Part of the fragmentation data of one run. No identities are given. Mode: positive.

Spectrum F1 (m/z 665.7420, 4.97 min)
86.0997 (390);
87.1025 (91);
101.0757 (222);
118.0898 (147);
136.0785 (559);
169.1378 (220);
181.1021 (109);
183.1540 (222);
197.1333 (212);
211.1509 (217);
212.1072 (99);
230.1199 (193);
231.1755 (432);
232.1782 (101);
241.0896 (107);
249.1674 (561);
251.1555 (106);
258.1163 (351);
259.1178 (103);
277.1610 (274);
292.1376 (215);
405.2269 (423);
406.2324 (100);
421.1864 (106);
510.8191 (101);
534.2714 (217);
622.0481 (1000);
623.0477 (102)

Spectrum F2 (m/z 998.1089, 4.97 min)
101.0746 (202);
136.0802 (139);
197.1359 (106);
230.1206 (132);
231.1772 (216);
249.1665 (337);
258.1162 (454);
277.1620 (271);
292.1350 (187);
324.2358 (118);
405.2247 (687);
406.2258 (188);
421.1839 (205);
441.3210 (464);
442.3264 (111);
534.2712 (733);
535.2755 (238);
730.3994 (172);
730.9738 (142);
731.4774 (189);
843.4825 (244);
882.5232 (166);
883.0270 (156);
883.5231 (110);
939.0662 (138);
939.5746 (150);
940.0655 (123);
998.1077 (1000)

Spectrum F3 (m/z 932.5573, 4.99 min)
183.1547 (62);
201.1133 (61);
229.1062 (85);
324.1811 (45);
339.2128 (222);
340.1725 (68);
342.1935 (116);
347.1833 (129);
359.2219 (49);
410.2519 (193);
442.2600 (51);
460.2687 (75);
470.2575 (297);
471.2585 (91);
513.3001 (76);
541.2975 (355);
542.2978 (128);
557.3248 (132);
558.3336 (55);
591.3667 (58);
660.3705 (88);
670.4127 (79);
688.3688 (342);
689.3766 (137);
773.4565 (65);
801.4584 (251);
802.4587 (98);
932.5568 (1000)

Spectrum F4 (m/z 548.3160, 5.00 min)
86.0995 (506);
104.0555 (121);
120.0836 (415);
123.0476 (145);
136.0796 (1000);
147.0479 (131);
165.0590 (839);
182.0863 (880);
183.1547 (383);
200.1087 (180);
201.1101 (164);
211.1483 (218);
229.1071 (198);
295.1731 (209);
324.1835 (146);
339.2122 (741);
340.2177 (144);
342.1925 (311);
347.1828 (223);
359.2200 (110);
410.2520 (534);
411.2568 (137);
470.2558 (403);
471.2605 (140);
513.2998 (140);
529.3293 (125);
541.2965 (605);
542.2997 (183)

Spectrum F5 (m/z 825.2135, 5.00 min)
120.0835 (188);
147.0803 (78);
166.0638 (110);
183.1531 (64);
211.1508 (75);
223.1604 (92);
244.1371 (517);
245.1349 (47);
251.1571 (586);
252.1583 (74);
278.1586 (57);
296.1714 (50);
341.1902 (1000);
342.1949 (260);
364.2444 (444);
365.2460 (99);
367.2435 (62);
376.2122 (56);
395.2405 (80);
526.2830 (51);
574.3864 (44)

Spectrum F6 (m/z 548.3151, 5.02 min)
86.0995 (548);
104.0561 (131);
120.0836 (360);
123.0480 (180);
136.0793 (1000);
147.0476 (125);
165.0590 (712);
182.0865 (706);
183.0891 (118);
183.1531 (335);
200.1082 (156);
201.1118 (206);
211.1497 (223);
229.1058 (186);
242.1570 (111);
295.1736 (178);
324.1837 (163);
339.2124 (633);
340.2165 (120);
342.1953 (349);
347.1830 (205);
359.2194 (108);
410.2522 (504);
470.2565 (366);
513.2974 (120);
529.3331 (121);
541.2968 (439);
542.2949 (130)

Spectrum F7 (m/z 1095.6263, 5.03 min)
229.1076 (66);
339.2132 (245);
341.1910 (88);
342.1958 (118);
347.1813 (82);
410.2540 (186);
460.2714 (69);
470.2585 (243);
471.2605 (84);
513.3052 (70);
541.2964 (352);
542.2999 (100);
557.3260 (152);
573.3565 (53);
660.3718 (98);
670.4144 (154);
671.4200 (61);
688.3693 (333);
689.3722 (143);
773.4644 (76);
783.4977 (114);
801.4562 (434);
802.4611 (198);
803.4613 (73);
914.5460 (291);
915.5507 (149);
916.5487 (63);
1095.6241 (1000)

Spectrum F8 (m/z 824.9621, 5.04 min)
110.0754 (46);
120.0844 (135);
147.0809 (101);
166.0658 (107);
183.1546 (48);
211.1509 (49);
223.1617 (78);
234.1310 (100);
235.1268 (50);
244.1367 (485);
245.1374 (91);
251.1566 (532);
252.1607 (89);
278.1593 (62);
296.1700 (63);
341.1916 (1000);
342.1959 (205);
343.2012 (41);
364.2445 (389);
365.2481 (125);
395.2409 (80);
526.2826 (50);
823.4594 (46)

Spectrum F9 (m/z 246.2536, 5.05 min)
88.0800 (104);
102.0966 (30);
106.0914 (136);
202.2260 (44);
228.2438 (182);
246.2541 (1000)

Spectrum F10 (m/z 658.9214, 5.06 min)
86.1016 (130);
101.0765 (99);
159.0983 (274);
166.0677 (165);
183.1563 (283);
188.0787 (633);
205.1063 (542);
211.1531 (426);
216.1073 (133);
223.1657 (183);
234.1352 (148);
242.1599 (135);
251.1615 (1000);
252.1652 (174);
292.1425 (614);
324.2434 (208);
336.2315 (154);
341.1976 (98);
364.2514 (926);
365.2541 (175);
376.2142 (203);
402.1960 (133);
421.3015 (150);
452.3069 (122);
461.3141 (110);
534.3893 (118);
574.3994 (555);
575.3986 (184)

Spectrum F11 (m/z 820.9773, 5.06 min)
120.0861 (122);
147.0829 (69);
166.0686 (79);
183.1565 (41);
211.1553 (47);
223.1660 (87);
234.1356 (80);
244.1398 (480);
245.1420 (67);
251.1612 (509);
252.1635 (72);
278.1613 (60);
296.1722 (83);
341.1978 (1000);
342.1991 (199);
364.2507 (397);
365.2540 (92);
367.2505 (46);
395.2500 (101);
488.2726 (51);
526.2969 (45)

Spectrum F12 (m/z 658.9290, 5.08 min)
86.1021 (138);
101.0770 (123);
159.1005 (183);
166.0697 (134);
183.1590 (263);
188.0807 (745);
205.1087 (588);
211.1564 (465);
223.1674 (163);
234.1368 (171);
242.1638 (157);
251.1647 (1000);
252.1668 (191);
292.1454 (628);
293.1494 (111);
308.2142 (143);
324.2460 (235);
336.2344 (177);
364.2558 (901);
365.2591 (213);
376.2186 (236);
402.1995 (180);
421.3053 (203);
452.3134 (119);
461.3140 (106);
534.3972 (114);
574.4053 (492);
575.4091 (195)

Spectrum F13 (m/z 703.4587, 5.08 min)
70.0704 (223);
86.1021 (855);
118.0928 (165);
136.0839 (1000);
169.1425 (264);
181.1074 (376);
183.1611 (329);
197.1383 (202);
199.1914 (967);
211.1558 (226);
227.1879 (960);
228.1924 (144);
231.1833 (987);
232.1865 (155);
258.1224 (360);
292.1461 (964);
293.1496 (141);
310.2305 (144);
390.2611 (235);
405.2374 (155);
407.2905 (162);
421.1960 (627);
422.1985 (151);
518.3298 (284);
534.2855 (208);
647.3784 (620);
648.3806 (227);
683.4368 (165)

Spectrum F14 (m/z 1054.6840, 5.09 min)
136.0832 (221);
181.1074 (84);
199.1920 (171);
211.1557 (112);
227.1884 (340);
231.1830 (98);
258.1224 (180);
292.1458 (370);
324.2470 (93);
390.2616 (196);
405.2353 (94);
407.2899 (106);
421.1964 (309);
441.3335 (303);
518.3279 (237);
534.2887 (173);
619.3810 (130);
647.3792 (653);
648.3813 (250);
731.4974 (87);
843.5125 (133);
939.0944 (102);
939.5959 (112);
940.0972 (81);
956.6058 (145);
995.6420 (113);
996.1428 (114);
1054.6837 (1000)

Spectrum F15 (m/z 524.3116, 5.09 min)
70.0715 (133);
86.1024 (408);
120.0870 (765);
130.0717 (90);
132.1095 (219);
171.0853 (709);
172.0937 (109);
172.1154 (115);
183.1591 (744);
200.1129 (141);
211.1563 (395);
219.0937 (583);
228.1853 (177);
233.1771 (92);
242.1623 (111);
245.2007 (221);
247.0860 (163);
330.1627 (80);
331.6748 (116);
339.2220 (1000);
340.2253 (174);
344.1438 (269);
347.1886 (148);
396.2004 (124);
410.2636 (413);
418.7104 (116);
445.2380 (90);
468.2484 (139)

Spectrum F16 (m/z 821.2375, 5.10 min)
120.0875 (153);
147.0853 (65);
166.0704 (77);
183.1576 (43);
211.1564 (57);
223.1683 (100);
234.1371 (99);
244.1428 (448);
245.1436 (67);
251.1649 (519);
252.1646 (74);
278.1661 (60);
296.1796 (73);
341.2012 (1000);
342.2042 (188);
364.2554 (420);
365.2570 (76);
377.2403 (44);
395.2512 (65);
526.3023 (55);
574.4057 (42)

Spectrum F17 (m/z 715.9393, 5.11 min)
70.0699 (97);
86.1009 (168);
101.0754 (146);
110.0759 (189);
159.0960 (169);
183.1552 (167);
188.0772 (593);
205.1049 (596);
211.1524 (274);
242.1603 (172);
251.1597 (172);
292.1410 (597);
293.1433 (106);
324.2405 (116);
347.1951 (159);
365.2063 (1000);
366.2104 (183);
393.2505 (372);
393.7532 (200);
402.1926 (243);
420.2034 (105);
449.7975 (101);
450.3000 (152);
452.3028 (97);
478.2956 (635);
479.2974 (170);
688.4426 (488);
689.4455 (225)

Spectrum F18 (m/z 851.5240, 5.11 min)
86.1005 (145);
169.1396 (515);
183.1558 (242);
197.1351 (126);
211.1512 (283);
231.1783 (503);
324.2397 (160);
338.1472 (510);
339.1511 (91);
409.2236 (566);
410.2275 (125);
437.2195 (1000);
438.2231 (224);
441.3241 (387);
442.3268 (114);
510.8217 (90);
550.3075 (384);
551.3104 (117);
607.3326 (180);
615.8940 (99);
630.8654 (138);
631.3654 (109);
679.3928 (114);
679.8950 (99);
711.4216 (110);
730.9808 (81);
735.9360 (126);
736.4374 (109)

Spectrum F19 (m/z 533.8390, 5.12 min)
86.1007 (64);
130.0679 (62);
132.0891 (55);
146.0644 (154);
159.0984 (305);
171.0826 (94);
183.1560 (720);
184.1606 (67);
187.0952 (64);
188.0764 (1000);
189.0800 (138);
205.1054 (390);
206.1073 (71);
211.1518 (749);
212.1537 (103);
216.1082 (72);
246.1317 (72);
251.2182 (87);
261.1202 (57);
292.1388 (340);
306.2296 (140);
308.2118 (198);
324.2390 (347);
394.2991 (66);
421.2960 (278);
422.3009 (99);
452.3038 (92);
506.3917 (101)

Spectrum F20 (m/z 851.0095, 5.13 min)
70.0681 (81);
86.0990 (156);
169.1366 (557);
183.1526 (255);
197.1325 (139);
211.1478 (275);
231.1746 (535);
232.1777 (81);
324.2348 (168);
338.1418 (559);
339.1447 (99);
409.2170 (583);
410.2203 (142);
437.2127 (1000);
438.2158 (238);
441.3167 (379);
442.3195 (105);
550.2994 (375);
551.3019 (117);
607.3221 (164);
615.8857 (92);
630.8542 (117);
631.3551 (111);
679.3824 (105);
679.8847 (82);
711.4097 (120);
735.9266 (111);
736.4278 (108)

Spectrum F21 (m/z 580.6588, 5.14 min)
70.0672 (674);
86.0985 (606);
118.0875 (395);
167.0852 (282);
169.1368 (1000);
195.0806 (419);
197.1315 (483);
213.0918 (373);
231.1753 (342);
338.1398 (292);
407.1992 (303);
409.2174 (290);
424.2208 (797);
478.2454 (427);
500.2977 (400);
507.2783 (332);
514.2829 (339);
515.7914 (273);
576.2974 (279)

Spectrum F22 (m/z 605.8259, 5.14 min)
86.0993 (481);
120.0833 (299);
136.0786 (708);
153.0688 (109);
165.0575 (564);
166.0606 (113);
171.0799 (570);
182.0851 (750);
183.1520 (588);
200.1044 (147);
211.1472 (399);
219.0841 (685);
219.1161 (158);
227.1803 (135);
228.1761 (169);
247.0797 (206);
261.1565 (106);
295.1731 (288);
332.2065 (107);
339.2090 (1000);
340.2097 (154);
344.1336 (181);
347.1767 (288);
410.2503 (617);
411.2525 (164);
529.3236 (161);
557.3205 (365);
558.3249 (108)

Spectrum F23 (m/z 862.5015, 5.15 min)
86.0990 (34);
169.1357 (91);
183.1534 (50);
197.1327 (23);
211.1476 (55);
231.1752 (123);
324.2367 (37);
338.1419 (97);
409.2168 (107);
410.2206 (22);
437.2131 (191);
438.2166 (51);
441.3172 (80);
442.3224 (20);
550.3001 (66);
551.3020 (22);
607.3204 (33);
630.8561 (27);
631.3557 (23);
679.8853 (20);
735.9266 (22);
736.4277 (21);
741.9624 (24);
742.4618 (24);
792.9686 (24);
812.4650 (33);
812.9644 (34);
862.5013 (1000)

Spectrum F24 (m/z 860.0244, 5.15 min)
86.0964 (132);
169.1367 (540);
183.1529 (216);
197.1318 (138);
211.1482 (295);
231.1743 (613);
324.2325 (114);
338.1414 (465);
339.1469 (114);
409.2183 (508);
410.2195 (100);
437.2127 (1000);
438.2145 (224);
441.3158 (441);
442.3208 (129);
550.2993 (300);
551.2977 (144);
607.3201 (171);
730.9725 (98);
731.4724 (105);
735.9251 (145);
736.4296 (117);
741.9603 (114);
742.4640 (137);
792.4750 (134);
792.9645 (135);
812.4631 (263);
812.9649 (208)

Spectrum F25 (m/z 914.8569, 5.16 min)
197.1326 (142);
199.1112 (195);
226.1224 (196);
227.1067 (754);
249.1310 (241);
296.2026 (168);
326.1772 (492);
340.1671 (461);
342.1876 (233);
453.2560 (480);
454.2573 (134);
455.2733 (321);
472.3002 (154);
475.2323 (1000);
476.2337 (245);
537.3130 (132);
540.2897 (135);
545.8091 (135);
583.3355 (949);
584.3387 (318);
635.3633 (209);
636.3563 (152);
638.3647 (321);
653.3752 (770);
654.3803 (255);
809.4387 (152);
834.4890 (163);
908.5048 (153)

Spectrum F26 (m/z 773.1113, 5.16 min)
120.0827 (124);
150.0609 (200);
199.1117 (282);
200.1432 (1000);
201.1456 (119);
227.1071 (558);
228.1373 (308);
245.1321 (173);
249.1297 (274);
296.2017 (112);
308.2061 (151);
326.1787 (240);
342.1884 (332);
368.2081 (104);
409.2520 (122);
417.7499 (127);
427.2775 (175);
455.2739 (360);
456.2778 (137);
467.2841 (108);
472.3036 (164);
475.2327 (401);
555.3448 (115);
583.3384 (737);
584.3387 (389);
620.3527 (115);
638.3646 (316);
682.4099 (104)

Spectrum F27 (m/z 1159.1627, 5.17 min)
199.1100 (74);
227.1058 (278);
228.1101 (56);
249.1330 (78);
308.2008 (63);
326.1777 (347);
327.1808 (54);
342.1876 (55);
455.2736 (79);
472.3007 (44);
475.2325 (1000);
476.2376 (227);
477.2339 (60);
555.3380 (42);
583.3363 (354);
584.3408 (97);
603.2908 (81);
638.3607 (81);
764.4431 (41);
809.4370 (59);
865.4982 (90);
908.5076 (65);
933.5703 (42);
1032.6318 (107);
1033.6361 (64);
1057.5594 (532);
1058.5642 (319);
1059.5643 (126)

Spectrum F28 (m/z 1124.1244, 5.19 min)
150.0619 (138);
169.1362 (109);
197.1321 (161);
199.1119 (162);
227.1061 (666);
249.1299 (210);
296.2031 (235);
326.1776 (371);
340.1672 (110);
342.1868 (177);
409.2541 (128);
455.2757 (303);
472.3028 (145);
475.2324 (1000);
476.2351 (281);
537.3136 (149);
555.3411 (122);
583.3366 (911);
584.3392 (316);
620.3526 (121);
638.3641 (443);
639.3655 (138);
728.4081 (143);
809.4385 (150);
908.5106 (142);
1032.6333 (164);
1057.5627 (353);
1058.5632 (195)

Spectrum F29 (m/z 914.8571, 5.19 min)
150.0618 (215);
197.1288 (129);
199.1113 (271);
226.1230 (215);
227.1060 (694);
249.1324 (311);
296.2016 (162);
298.1850 (141);
326.1797 (530);
340.1703 (529);
342.1846 (299);
425.2592 (141);
453.2560 (461);
455.2746 (230);
472.2971 (161);
475.2318 (879);
476.2368 (341);
540.2881 (180);
583.3368 (1000);
584.3378 (385);
620.3515 (141);
635.3649 (247);
636.3545 (208);
638.3654 (327);
653.3769 (675);
654.3763 (229);
809.4321 (149);
908.5065 (178)

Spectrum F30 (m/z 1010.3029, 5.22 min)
120.0826 (284);
159.1170 (137);
187.1103 (182);
212.1447 (133);
226.1232 (121);
295.1473 (124);
295.1799 (128);
296.1649 (105);
323.1779 (449);
341.1889 (196);
382.2161 (100);
392.2018 (631);
393.2031 (119);
394.2167 (113);
395.2384 (196);
410.2118 (372);
411.2154 (125);
491.2717 (334);
492.2730 (108);
509.2810 (115);
526.2795 (172);
543.3216 (110);
640.3800 (1000);
641.3829 (311);
673.3531 (122);
708.3464 (145);
821.4368 (161);
909.4999 (119)

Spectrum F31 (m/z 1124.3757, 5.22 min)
197.1321 (229);
199.1118 (255);
200.1103 (188);
227.1064 (564);
249.1286 (312);
296.2036 (279);
326.1771 (438);
342.1891 (273);
453.2549 (184);
455.2745 (336);
472.3034 (164);
475.2330 (1000);
476.2363 (237);
491.2265 (155);
537.3182 (145);
555.3426 (220);
583.3385 (932);
584.3412 (325);
620.3531 (165);
629.3375 (153);
638.3621 (463);
639.3671 (177);
809.4327 (146);
891.4766 (161);
908.5057 (211);
1032.6378 (198);
1057.5643 (385);
1058.5535 (181)

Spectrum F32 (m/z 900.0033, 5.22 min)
120.0834 (361);
159.1161 (101);
166.0646 (119);
183.1497 (83);
187.1101 (95);
211.1476 (111);
212.1401 (85);
223.1590 (198);
226.1216 (95);
234.1290 (132);
251.1544 (1000);
252.1569 (132);
295.1444 (89);
295.1826 (99);
296.1668 (95);
323.1760 (246);
364.2415 (664);
365.2469 (271);
392.2000 (372);
393.1993 (121);
395.2374 (118);
410.2122 (260);
481.2903 (111);
491.2730 (215);
543.3203 (101);
640.3798 (477);
641.3793 (169);
893.5021 (94)

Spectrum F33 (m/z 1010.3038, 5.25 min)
120.0840 (258);
187.1119 (145);
212.1426 (117);
227.1068 (116);
295.1485 (122);
296.1647 (159);
300.1986 (174);
323.1764 (428);
324.1798 (130);
392.2016 (628);
393.2044 (154);
395.2378 (212);
410.2139 (315);
411.2164 (125);
475.2328 (229);
491.2727 (354);
509.2847 (126);
526.2806 (182);
543.3215 (125);
583.3396 (221);
638.3604 (131);
640.3807 (1000);
641.3824 (296);
673.3571 (136);
708.3456 (136);
821.4355 (177);
909.1597 (130);
909.4980 (120)

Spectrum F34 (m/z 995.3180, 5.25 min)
136.0783 (194);
185.1686 (197);
199.1114 (200);
213.1640 (277);
227.1076 (644);
249.1320 (273);
296.2038 (291);
308.2027 (156);
326.1768 (450);
340.1705 (143);
342.1869 (227);
376.2309 (146);
391.2420 (145);
409.2484 (147);
453.2565 (137);
455.2748 (316);
475.2337 (1000);
476.2374 (219);
537.3138 (169);
583.3369 (868);
584.3390 (302);
620.3542 (140);
638.3635 (390);
809.4368 (137);
908.5134 (167);
944.5306 (235);
945.0321 (232);
945.5306 (151)

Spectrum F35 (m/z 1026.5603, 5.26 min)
136.0779 (141);
173.1311 (337);
201.1269 (907);
202.1283 (113);
217.1366 (107);
226.1228 (67);
227.1067 (172);
235.1491 (68);
245.1324 (91);
255.1758 (76);
296.2028 (81);
300.1975 (1000);
301.2018 (152);
308.2041 (77);
326.1779 (130);
340.1662 (190);
435.2693 (106);
453.2544 (112);
463.2652 (214);
475.2320 (293);
476.2379 (102);
540.2788 (77);
583.3344 (114);
638.3655 (96);
710.0514 (105);
710.3813 (68);
860.8019 (76);
988.5499 (92)

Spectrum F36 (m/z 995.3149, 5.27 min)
136.0779 (193);
150.0611 (157);
185.1680 (147);
197.1312 (194);
199.1116 (184);
213.1643 (331);
227.1064 (833);
249.1319 (322);
296.2014 (242);
308.2046 (196);
326.1787 (411);
340.1700 (208);
342.1896 (250);
376.2319 (153);
391.2424 (175);
409.2538 (198);
455.2736 (371);
475.2331 (1000);
476.2322 (201);
537.3137 (151);
583.3348 (826);
584.3397 (317);
620.3550 (196);
638.3655 (337);
908.5074 (169);
944.5288 (260);
945.0327 (166);
945.5323 (183)

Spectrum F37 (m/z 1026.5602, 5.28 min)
86.0982 (75);
136.0782 (119);
173.1318 (351);
201.1273 (938);
202.1316 (122);
226.1237 (82);
227.1069 (120);
235.1482 (83);
245.1326 (118);
296.2061 (79);
300.1982 (1000);
301.1994 (212);
326.1776 (125);
340.1685 (169);
342.1892 (65);
435.2701 (70);
453.2574 (126);
463.2645 (244);
464.2663 (70);
475.2328 (260);
583.3322 (67);
638.3642 (92);
709.7178 (110);
710.0554 (67);
710.3840 (81);
757.4199 (75);
861.4614 (65);
1026.5676 (100)

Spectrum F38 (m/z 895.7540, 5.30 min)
120.0832 (280);
159.1158 (150);
166.0624 (160);
187.1121 (147);
211.1477 (115);
212.1446 (117);
223.1595 (122);
226.1223 (146);
231.1754 (126);
234.1266 (155);
251.1546 (1000);
252.1563 (176);
295.1452 (188);
295.1792 (127);
296.1670 (110);
323.1769 (345);
364.2402 (996);
365.2457 (223);
382.2138 (129);
392.2013 (479);
393.2022 (130);
395.2358 (124);
410.2116 (317);
491.2714 (249);
526.2791 (146);
640.3802 (517);
641.3802 (161);
673.3514 (117)

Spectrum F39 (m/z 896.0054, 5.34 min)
120.0834 (293);
159.1160 (158);
166.0625 (147);
187.1115 (108);
212.1420 (101);
223.1591 (185);
226.1239 (95);
231.1754 (121);
234.1266 (131);
251.1546 (1000);
252.1570 (176);
295.1445 (173);
295.1816 (111);
323.1772 (351);
364.2421 (906);
365.2455 (215);
392.2009 (588);
393.2057 (102);
395.2343 (165);
410.2106 (267);
491.2717 (215);
526.2802 (137);
543.3226 (95);
640.3809 (629);
641.3811 (217);
673.3549 (92);
888.1804 (93);
888.5067 (89)

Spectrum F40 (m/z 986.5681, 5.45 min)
136.0790 (244);
150.0604 (210);
199.1130 (288);
226.1219 (221);
227.1069 (663);
249.1323 (332);
296.2035 (220);
312.1706 (183);
326.1783 (407);
340.1684 (460);
342.1895 (179);
425.2619 (180);
453.2547 (421);
455.2744 (301);
473.2919 (177);
475.2315 (1000);
476.2306 (305);
583.3365 (763);
584.3381 (310);
609.3542 (217);
620.3497 (284);
638.3640 (344);
809.4384 (211);
908.5042 (187);
924.5250 (196);
925.0164 (250);
933.5562 (244);
984.5798 (188)

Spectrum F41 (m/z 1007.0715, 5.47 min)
150.0622 (147);
199.1102 (165);
201.1265 (283);
226.1218 (203);
227.1068 (543);
249.1305 (249);
296.2012 (180);
300.1985 (428);
308.2012 (152);
326.1782 (356);
340.1670 (563);
342.1885 (227);
365.2226 (134);
453.2558 (368);
455.2733 (317);
463.2631 (216);
475.2322 (1000);
476.2375 (211);
583.3344 (806);
584.3403 (332);
638.3641 (289);
707.3902 (125);
809.4307 (139);
908.5041 (172);
933.5643 (203);
968.0425 (192);
968.5431 (246);
969.0460 (143)

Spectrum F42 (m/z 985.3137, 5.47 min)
150.0614 (175);
197.1308 (163);
199.1117 (245);
226.1218 (277);
227.1068 (634);
249.1297 (248);
281.1318 (166);
296.2039 (194);
326.1755 (470);
340.1683 (589);
342.1873 (264);
376.2285 (183);
453.2556 (338);
455.2738 (264);
472.3011 (151);
475.2314 (1000);
476.2339 (276);
537.3113 (220);
583.3333 (920);
584.3419 (310);
609.3580 (153);
620.3547 (236);
638.3667 (355);
809.4395 (208);
834.4937 (157);
924.5263 (209);
925.0311 (272);
933.5672 (278)

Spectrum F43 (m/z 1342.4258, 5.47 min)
227.1071 (257);
249.1314 (76);
300.1974 (126);
308.2018 (77);
326.1771 (302);
340.1696 (105);
342.1877 (70);
409.2511 (69);
453.2560 (70);
455.2747 (120);
463.2647 (69);
475.2320 (1000);
476.2364 (224);
583.3364 (560);
584.3396 (179);
603.2932 (95);
609.3539 (65);
638.3654 (212);
639.3703 (78);
682.4073 (70);
707.3914 (76);
968.0391 (77);
1032.6287 (199);
1033.6331 (141);
1057.5591 (393);
1058.5621 (217);
1059.5605 (74);
1071.6100 (88)

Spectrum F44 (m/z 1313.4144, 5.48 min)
227.1060 (267);
249.1315 (78);
308.2018 (81);
326.1789 (298);
340.1692 (131);
395.2727 (71);
409.2538 (83);
453.2531 (85);
455.2761 (120);
475.2315 (1000);
476.2352 (227);
477.2268 (66);
583.3350 (543);
584.3392 (178);
603.2908 (113);
620.3533 (104);
638.3661 (214);
639.3700 (70);
682.4040 (75);
924.5256 (91);
925.0273 (109);
933.5577 (80);
984.5746 (102);
1032.6324 (176);
1033.6349 (160);
1057.5596 (363);
1058.5654 (231);
1059.5652 (83)

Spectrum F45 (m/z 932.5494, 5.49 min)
86.0986 (362);
136.0779 (957);
169.1366 (737);
183.1528 (361);
197.1314 (558);
211.1477 (422);
231.1744 (1000);
258.1132 (479);
292.1347 (556);
310.2181 (284);
339.2091 (376);
410.2491 (312);
421.1811 (358);
441.3162 (607);
539.3052 (345);
541.2916 (388);
603.3346 (289);
615.8839 (348);
667.8576 (535);
668.3594 (525);
688.3644 (383);
730.9661 (479);
731.4687 (406);
765.9219 (270);
783.4931 (271);
801.4494 (570);
914.5367 (859);
915.5396 (435)

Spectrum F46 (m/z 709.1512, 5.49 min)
70.0674 (116);
84.0472 (85);
86.0987 (246);
104.0558 (117);
118.0876 (109);
120.0823 (115);
136.0785 (1000);
137.0799 (92);
169.1360 (136);
181.1010 (140);
183.1528 (155);
201.1100 (103);
229.1040 (107);
230.1133 (83);
231.1767 (194);
292.1321 (92);
339.2070 (333);
342.1941 (176);
410.2484 (158);
470.2501 (120);
541.2914 (229);
557.3189 (163);
670.4084 (125);
672.8314 (84);
673.3399 (130);
686.8325 (93);
688.3682 (190);
689.3653 (88)

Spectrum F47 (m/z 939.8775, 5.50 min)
86.0988 (190);
104.0543 (102);
136.0782 (328);
169.1374 (235);
183.1516 (282);
197.1315 (190);
201.1110 (110);
211.1484 (231);
229.1058 (167);
231.1736 (379);
258.1132 (142);
292.1349 (157);
339.2106 (257);
342.1904 (292);
410.2482 (158);
441.3167 (264);
470.2535 (244);
541.2912 (209);
603.3391 (126);
667.8588 (187);
668.3631 (137);
688.3610 (128);
730.9705 (115);
731.4691 (143);
801.4545 (171);
914.5366 (209);
915.5407 (110);
939.8760 (1000)

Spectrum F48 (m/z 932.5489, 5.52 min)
86.0987 (411);
136.0777 (1000);
169.1365 (679);
183.1515 (289);
197.1313 (516);
211.1473 (390);
231.1743 (856);
258.1129 (546);
292.1341 (566);
310.2184 (240);
339.2095 (338);
410.2478 (330);
421.1815 (278);
441.3164 (498);
470.2519 (301);
539.3046 (351);
541.2935 (326);
615.8845 (270);
667.8568 (415);
668.3591 (427);
670.4077 (236);
688.3654 (383);
730.9675 (327);
731.4713 (321);
801.4500 (521);
802.4517 (267);
914.5364 (779);
915.5404 (409)

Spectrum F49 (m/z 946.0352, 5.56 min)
104.0543 (119);
120.0817 (299);
166.0664 (125);
201.1290 (174);
211.1452 (108);
212.1411 (114);
219.1374 (384);
234.1285 (164);
251.1551 (1000);
252.1549 (178);
295.1460 (118);
323.1749 (369);
332.2239 (190);
364.2416 (973);
365.2436 (234);
392.1996 (692);
393.2006 (176);
395.2355 (160);
410.2124 (387);
491.2693 (350);
509.2771 (131);
526.2819 (126);
622.3696 (161);
756.7729 (110);
757.0962 (109);
840.5043 (260);
931.8514 (191);
932.1982 (116)

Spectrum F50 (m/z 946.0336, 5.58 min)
120.0839 (154);
166.0627 (150);
201.1272 (170);
212.1442 (154);
219.1372 (251);
223.1595 (178);
234.1294 (175);
251.1539 (919);
252.1560 (183);
295.1445 (106);
295.1822 (135);
323.1753 (303);
364.2410 (1000);
365.2434 (223);
382.2112 (106);
392.1994 (505);
393.2044 (136);
410.2108 (343);
481.2886 (135);
491.2674 (246);
509.2830 (125);
622.3704 (111);
840.4946 (222);
841.5040 (129);
888.4993 (157);
931.8527 (119);
932.1902 (119);
932.5259 (136)

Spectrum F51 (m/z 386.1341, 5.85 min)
108.0425 (43);
125.0626 (73);
153.0799 (42);
156.0124 (154);
162.1077 (46);
202.1020 (69);
215.0947 (149);
229.1121 (1000);
230.1174 (555);
231.1255 (434);
232.1308 (43);
293.0732 (88);
320.1541 (54);
386.1353 (678)

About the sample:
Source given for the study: food metagenome
Mass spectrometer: maXis
Preparation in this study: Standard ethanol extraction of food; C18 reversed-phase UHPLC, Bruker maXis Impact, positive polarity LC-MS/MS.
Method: C18 RP-UHPLC, maXis Impact, positive LC-MS/MS
Extract: ethanol
Material: Cucumber_cooked_fat_added_in_cooking
Study: GFOP - Food - Plate13 complex
Keywords: Global FoodOmics, GFOP, food, complex foods, metabolome, microbiome
Accession: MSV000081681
